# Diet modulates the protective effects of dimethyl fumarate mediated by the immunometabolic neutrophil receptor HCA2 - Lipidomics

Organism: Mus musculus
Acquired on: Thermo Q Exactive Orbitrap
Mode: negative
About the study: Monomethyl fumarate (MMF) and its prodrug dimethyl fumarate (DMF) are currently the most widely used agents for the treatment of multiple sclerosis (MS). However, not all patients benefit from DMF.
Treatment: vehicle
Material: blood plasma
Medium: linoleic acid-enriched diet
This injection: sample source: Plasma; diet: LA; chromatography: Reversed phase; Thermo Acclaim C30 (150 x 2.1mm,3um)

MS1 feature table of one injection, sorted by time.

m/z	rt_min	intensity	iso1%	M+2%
565.125	20.89	8.8e4	-	-
738.888	20.89	8.2e4	-	-
384.935	20.89	7.9e4	-	-
316.947	20.89	7.8e4	-	-
860.848	20.89	7.0e4	-	-
806.876	20.89	5.9e4	-	-
1456.023	20.89	5.2e4	83	-
616.929	20.89	4.6e4	-	-
548.941	20.89	3.9e4	-	-
635.635	20.89	3.8e4	42	-
1177.910	20.89	3.8e4	72	-
393.171	20.89	3.8e4	-	-
906.848	20.94	8.9e5	57	18
588.898	20.94	5.2e5	-	-
950.877	20.94	4.8e5	64	20
976.891	20.94	2.5e5	75	-
534.926	20.94	2.4e5	12	-
894.801	20.94	1.5e5	57	35
1006.878	20.94	1.4e5	73	28
946.836	20.94	1.2e5	-	-
947.840	20.94	1.2e5	-	-
792.860	20.94	1.1e5	-	-
510.881	20.94	1.0e5	-	-
646.856	20.94	6.7e4	-	-
973.857	20.94	6.7e4	-	-
633.113	20.94	6.0e4	-	-
621.619	20.94	5.6e4	45	-
940.846	20.94	5.5e4	-	-
1083.904	20.94	4.6e4	59	27
918.850	20.99	5.8e5	65	-
785.739	20.99	3.8e5	61	17
944.865	20.99	3.5e5	71	-
994.880	20.99	8.9e4	68	-
853.727	20.99	4.1e4	-	-
1149.952	20.99	3.7e4	68	-
759.723	21.04	8.9e5	56	17
805.729	21.04	6.4e4	46	-
903.766	21.08	7.1e5	61	-
589.592	21.08	2.3e5	45	-
929.782	21.08	1.9e5	57	20
877.750	21.08	1.3e5	59	16
827.711	21.08	7.2e4	54	16
970.880	21.08	6.3e4	62	-
811.754	21.08	3.4e4	63	-
1123.936	21.12	6.4e5	77	29
964.891	21.12	9.7e4	75	24
984.892	21.12	6.6e4	56	-
733.708	21.12	3.9e4	57	-
1265.981	21.12	3.6e4	36	-
1052.826	21.12	3.4e4	58	-
1418.100	21.16	2.8e5	97	48
1097.920	21.16	1.9e5	70	28
1191.928	21.16	1.1e5	71	26
922.835	21.16	1.1e5	62	48
949.854	21.16	6.4e4	-	-
955.797	21.16	6.2e4	51	-
1486.086	21.16	5.8e4	94	47
799.755	21.16	4.9e4	52	-
837.770	21.16	3.5e4	58	-
1303.114	21.21	5.6e4	98	-
978.906	21.25	2.1e5	68	25
773.739	21.25	1.3e5	57	-
946.881	21.30	4.4e5	65	-
972.896	21.30	1.1e5	65	-
649.651	21.30	4.3e4	50	15
1249.052	21.30	3.9e4	72	-
663.666	21.30	3.5e4	51	-
813.771	21.34	1.9e5	61	-
957.812	21.34	3.3e4	55	-
787.755	21.39	6.4e5	58	-
931.798	21.39	1.1e5	-	-
1554.149	21.39	7.4e4	111	62
429.150	21.39	6.2e4	-	-
378.153	21.39	5.6e4	-	-
497.138	21.39	5.4e4	24	-
1111.936	21.39	5.3e4	60	19
833.761	21.39	4.7e4	-	-
565.126	21.39	3.8e4	-	-
724.873	21.39	3.7e4	-	-
960.896	21.43	7.1e5	66	-
1486.163	21.43	5.3e5	106	58
617.624	21.43	1.1e5	47	-
352.853	21.43	8.3e4	-	-
366.869	21.43	7.6e4	-	-
986.912	21.43	5.3e4	64	-
438.098	21.43	5.0e4	-	-
905.782	21.43	4.8e4	57	-
366.905	21.43	4.7e4	-	-
420.841	21.43	3.9e4	-	-
1365.975	21.48	3.4e4	-	-
974.911	21.57	4.7e4	60	-
801.771	21.57	4.4e4	56	-
976.927	21.62	3.8e4	59	-
815.788	21.67	3.1e5	59	19
841.804	21.67	7.9e4	59	-
1126.956	21.67	6.6e4	41	13
677.682	21.67	3.7e4	57	-
883.776	21.67	3.3e4	63	-
1554.228	21.71	2.4e5	119	67
497.139	21.71	7.6e4	24	-
